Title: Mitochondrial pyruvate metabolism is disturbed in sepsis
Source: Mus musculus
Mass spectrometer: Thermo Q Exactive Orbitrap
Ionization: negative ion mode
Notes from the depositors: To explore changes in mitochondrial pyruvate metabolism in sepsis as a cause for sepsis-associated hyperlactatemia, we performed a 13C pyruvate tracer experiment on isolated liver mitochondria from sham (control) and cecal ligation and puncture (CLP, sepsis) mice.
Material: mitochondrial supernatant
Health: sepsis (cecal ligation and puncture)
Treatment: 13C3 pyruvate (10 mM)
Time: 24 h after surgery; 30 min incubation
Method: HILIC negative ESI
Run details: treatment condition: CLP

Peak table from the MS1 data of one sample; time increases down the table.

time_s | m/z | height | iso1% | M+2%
1940 | 420.358 | 3.3e5 | - | -
1941 | 393.347 | 3.5e6 | 25 | -
1942 | 422.337 | 3.3e5 | - | -
1945 | 568.506 | 1.3e6 | 37 | -
1945 | 417.332 | 9.5e5 | 30 | -
1945 | 447.442 | 4.5e5 | 34 | -
1945 | 492.416 | 3.9e5 | - | -
1945 | 147.030 | 3.2e5 | - | -
1947 | 598.480 | 3.2e5 | - | -
1948 | 486.427 | 3.4e5 | - | -
1951 | 470.440 | 3.6e5 | - | -
1951 | 339.299 | 1.2e6 | - | -
1952 | 269.247 | 1.3e6 | 21 | -
1952 | 212.081 | 4.7e5 | - | -
1952 | 469.437 | 1.2e6 | - | -
1952 | 536.443 | 6.5e5 | - | -
1953 | 818.587 | 1.9e6 | - | -
1953 | 443.384 | 1.2e6 | 28 | -
1953 | 299.269 | 1.0e6 | 19 | -
1954 | 325.321 | 8.3e5 | 22 | -
1954 | 473.395 | 4.5e5 | 38 | -
1956 | 98.061 | 6.0e5 | - | -
1957 | 455.421 | 2.4e6 | 29 | -
1958 | 212.069 | 5.8e5 | - | -
1958 | 147.030 | 3.2e5 | - | -
1958 | 441.332 | 3.1e5 | - | -
1958 | 329.198 | 1.1e6 | 22 | -
1958 | 516.406 | 3.4e5 | - | -
1959 | 534.464 | 1.1e6 | 36 | -
1960 | 353.315 | 5.0e6 | 21 | 3
1960 | 469.400 | 1.5e6 | 31 | -
1960 | 383.326 | 5.3e5 | 29 | -
1960 | 539.406 | 3.1e5 | - | -
1962 | 506.378 | 1.5e6 | - | -
1963 | 487.374 | 1.4e6 | 28 | -
1963 | 90.734 | 8.5e5 | - | -
1963 | 90.845 | 3.0e5 | - | -
1963 | 463.327 | 1.2e6 | - | -
1963 | 323.305 | 8.9e5 | - | -
1964 | 482.432 | 3.2e5 | - | -
1965 | 432.384 | 8.8e5 | 30 | -
1966 | 341.315 | 9.0e5 | - | -
1967 | 394.331 | 6.7e5 | 24 | -
1968 | 454.353 | 4.6e5 | - | -
1968 | 147.030 | 3.3e5 | - | -
1971 | 464.331 | 3.3e5 | - | -
1971 | 501.426 | 3.0e5 | - | -
1972 | 553.385 | 2.9e6 | 35 | 6
1972 | 415.353 | 4.6e5 | - | -
1973 | 455.384 | 8.6e6 | 29 | 4
1973 | 537.390 | 5.2e6 | 31 | -
1973 | 335.268 | 1.4e6 | 24 | -
1974 | 395.363 | 7.0e6 | 25 | -
1974 | 431.340 | 5.3e5 | - | -
1974 | 403.305 | 3.0e5 | - | -
1974 | 346.284 | 5.3e5 | - | -
1975 | 513.346 | 7.4e5 | - | -
1975 | 378.336 | 1.0e6 | 26 | -
1975 | 539.397 | 3.0e5 | - | -
1977 | 438.358 | 3.2e6 | 26 | -
1979 | 480.453 | 3.9e5 | - | -
1981 | 465.405 | 5.2e5 | 32 | -
1981 | 842.590 | 3.5e6 | - | -
1981 | 568.506 | 7.8e5 | 39 | -
1983 | 345.281 | 2.5e6 | - | -
1984 | 279.243 | 1.5e6 | 20 | -
1984 | 75.009 | 1.3e6 | - | -
1984 | 527.406 | 5.1e5 | 29 | -
1985 | 424.389 | 1.1e6 | 28 | -
1986 | 147.030 | 3.2e5 | - | -
1986 | 484.411 | 4.0e5 | - | -
1987 | 469.437 | 2.2e6 | 35 | -
1987 | 445.353 | 1.2e6 | 25 | -
1988 | 212.070 | 6.8e5 | - | -
1989 | 391.286 | 9.2e6 | - | -
1989 | 826.557 | 3.2e5 | - | -
1991 | 214.079 | 3.5e5 | - | -
1992 | 147.030 | 3.2e5 | - | -
1993 | 526.458 | 1.3e6 | 33 | -
1993 | 471.380 | 4.9e5 | - | -
1994 | 391.286 | 8.6e6 | - | -
1994 | 492.405 | 8.8e5 | 37 | -
1994 | 411.358 | 4.6e5 | 28 | -
1995 | 818.581 | 2.1e6 | - | -
1995 | 767.541 | 9.1e5 | - | -
1996 | 740.523 | 7.2e5 | - | -
1996 | 147.030 | 3.8e5 | - | -
1997 | 75.009 | 1.3e6 | - | -
1997 | 523.411 | 4.0e5 | - | -
1997 | 714.507 | 1.7e6 | - | -
1997 | 790.536 | 6.3e5 | - | -
1997 | 742.538 | 5.2e5 | - | -
1999 | 516.405 | 3.8e5 | 42 | -
1999 | 615.539 | 3.5e5 | - | -
2000 | 466.437 | 5.9e5 | - | -
2000 | 212.081 | 5.1e5 | - | -
2000 | 818.587 | 2.3e6 | 58 | -
2000 | 788.521 | 1.1e6 | - | -
2000 | 791.540 | 3.6e5 | - | -
2001 | 505.374 | 5.5e6 | - | -
2001 | 766.538 | 2.0e6 | - | -
2001 | 869.607 | 1.3e6 | - | -
2001 | 283.258 | 6.4e5 | - | -
2001 | 463.389 | 4.3e5 | - | -
2001 | 90.845 | 3.1e5 | - | -
2001 | 213.078 | 8.5e6 | - | -
2001 | 430.372 | 5.8e5 | - | -
2001 | 283.254 | 4.4e5 | - | -
2003 | 309.289 | 5.7e5 | 20 | -
2003 | 329.268 | 3.3e5 | - | -
2003 | 828.574 | 3.0e5 | - | -
2004 | 802.558 | 8.6e5 | - | -
2004 | 893.607 | 7.1e5 | - | -
2004 | 790.558 | 4.0e5 | - | -
2005 | 715.510 | 7.3e5 | - | -
2005 | 486.390 | 5.0e5 | 38 | -
2007 | 697.438 | 5.6e5 | - | -
2008 | 840.573 | 6.9e6 | 50 | -
2008 | 844.605 | 3.4e6 | 54 | 16
2008 | 868.604 | 2.3e6 | - | -
2008 | 843.592 | 1.8e6 | - | -
2008 | 892.604 | 1.4e6 | - | -
2008 | 764.523 | 1.1e6 | - | -
2008 | 789.525 | 6.0e5 | - | -
2008 | 90.733 | 5.1e5 | - | -
2008 | 870.610 | 4.4e5 | - | -
2008 | 830.589 | 4.0e5 | - | -
2008 | 820.596 | 3.9e5 | - | -
2009 | 75.009 | 1.3e6 | - | -
2009 | 491.358 | 3.9e5 | 32 | -
2010 | 369.347 | 6.0e5 | - | -
2011 | 429.369 | 2.1e6 | - | -
2011 | 768.542 | 3.1e5 | - | -
2012 | 212.070 | 6.9e5 | - | -
2014 | 529.478 | 1.1e6 | - | -
2015 | 75.009 | 1.2e6 | - | -
2015 | 210.059 | 3.9e5 | - | -
2015 | 214.070 | 3.5e6 | - | -
2016 | 528.474 | 3.0e6 | - | -
2017 | 408.394 | 4.2e5 | - | -
2018 | 568.506 | 7.3e5 | - | -
2018 | 215.073 | 4.3e5 | - | -
2018 | 75.009 | 1.1e6 | - | -
2019 | 570.522 | 7.1e5 | - | -
2020 | 564.475 | 7.8e5 | - | -
2020 | 509.432 | 7.7e5 | 32 | -
2020 | 112.002 | 6.0e5 | - | -
2021 | 75.009 | 1.2e6 | - | -
2021 | 672.505 | 3.1e5 | - | -
2021 | 147.030 | 3.0e5 | - | -
2022 | 468.453 | 8.5e5 | 34 | -
2022 | 507.371 | 3.6e5 | 30 | -
2022 | 741.526 | 3.5e5 | - | -
2023 | 214.081 | 4.2e5 | - | -
2026 | 75.009 | 1.2e6 | - | -
2027 | 147.030 | 3.5e5 | - | -
2028 | 392.363 | 4.6e5 | - | -
2030 | 452.385 | 8.6e5 | 28 | -
2031 | 492.405 | 7.4e5 | 39 | -
2033 | 578.490 | 1.3e6 | 38 | -
2033 | 99.009 | 5.7e5 | - | -
2034 | 818.585 | 2.1e6 | - | -
2034 | 514.459 | 6.6e5 | - | -
2034 | 565.478 | 3.2e5 | - | -
2035 | 594.485 | 3.6e5 | - | -
2038 | 471.380 | 3.7e5 | - | -
2038 | 498.427 | 3.0e5 | - | -
2039 | 156.012 | 3.1e6 | - | -
2040 | 147.030 | 3.8e5 | - | -
2042 | 542.453 | 5.9e5 | 36 | -
2044 | 408.347 | 3.9e5 | - | -
2046 | 818.588 | 1.8e6 | - | -
2046 | 556.470 | 4.6e5 | 33 | -
2058 | 103.040 | 3.4e6 | - | -
2058 | 87.009 | 2.8e6 | 4 | -
2058 | 123.012 | 7.7e5 | - | -
2060 | 188.092 | 3.9e5 | - | -
2060 | 130.944 | 8.5e6 | - | -
2062 | 147.030 | 5.0e5 | - | -
2063 | 108.996 | 1.7e6 | - | -
2063 | 145.014 | 3.2e5 | - | -
2063 | 202.108 | 6.6e5 | - | -
2063 | 174.113 | 5.4e5 | - | -
2064 | 147.030 | 4.5e5 | - | -
2064 | 130.944 | 8.9e6 | - | -
2064 | 169.017 | 1.4e6 | - | -
2064 | 117.056 | 9.4e5 | - | -
2064 | 96.960 | 8.3e5 | - | -
2064 | 186.077 | 3.5e5 | - | -
2066 | 87.046 | 3.0e5 | - | -
2068 | 116.928 | 4.5e6 | - | -
2068 | 171.066 | 5.0e5 | - | -
2068 | 308.146 | 4.3e5 | - | -
2068 | 210.999 | 4.3e5 | - | -
2069 | 172.958 | 4.4e5 | - | -
2069 | 186.973 | 4.2e5 | - | -
2070 | 130.944 | 9.8e6 | - | -
2070 | 116.928 | 4.8e6 | - | -
2070 | 185.043 | 1.2e6 | - | -
2070 | 94.981 | 6.6e5 | - | -
